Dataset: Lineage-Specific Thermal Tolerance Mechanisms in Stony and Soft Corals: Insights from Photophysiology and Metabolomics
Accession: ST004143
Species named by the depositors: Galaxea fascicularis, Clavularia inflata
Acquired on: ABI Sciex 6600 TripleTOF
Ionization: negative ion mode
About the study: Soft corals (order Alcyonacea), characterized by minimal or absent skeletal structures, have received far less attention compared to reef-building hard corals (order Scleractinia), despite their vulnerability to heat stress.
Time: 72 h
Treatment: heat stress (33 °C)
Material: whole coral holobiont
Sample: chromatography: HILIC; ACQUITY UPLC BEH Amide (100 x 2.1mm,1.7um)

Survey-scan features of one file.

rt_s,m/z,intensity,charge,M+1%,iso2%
137,692.200,7.8e5,-,-,-
137,160.106,6.6e5,-,-,-
137,311.296,6.5e5,-,-,-
137,936.575,4.0e6,1,69,-
137,297.066,2.9e6,-,-,-
137,99.009,1.8e6,-,-,-
137,561.179,8.3e5,-,-,-
137,268.050,6.2e5,-,-,-
137,527.286,5.8e5,-,-,-
137,123.056,5.1e5,-,-,-
137,385.166,4.9e5,-,-,-
138,862.539,3.4e6,1,51,-
138,919.561,3.0e6,1,55,-
138,1043.540,2.7e6,1,59,27
138,493.190,1.3e6,-,-,-
138,497.325,1.1e6,-,-,-
138,521.458,8.0e5,-,-,-
138,179.071,8.0e5,-,-,-
138,507.442,6.8e5,-,-,-
138,200.058,5.7e5,-,-,-
139,190.018,5.6e6,1,11,-
139,811.516,2.7e6,1,78,-
139,175.051,5.7e5,-,-,-
139,913.595,8.9e6,1,58,20
139,856.572,5.9e6,1,53,-
139,917.595,1.3e6,-,-,-
139,173.083,7.3e5,-,-,-
139,154.947,7.2e5,-,-,-
139,246.008,5.9e5,-,-,-
140,96.020,1.1e6,-,-,-
140,155.071,9.5e5,-,-,-
140,96.057,9.4e5,-,-,-
140,72.009,8.4e5,-,-,-
140,240.018,8.2e5,-,-,-
140,784.512,7.9e5,-,-,-
140,138.031,7.5e5,-,-,-
140,144.020,6.2e5,-,-,-
140,265.047,5.7e5,-,-,-
140,607.494,5.0e5,-,-,-
141,242.176,8.6e5,-,-,-
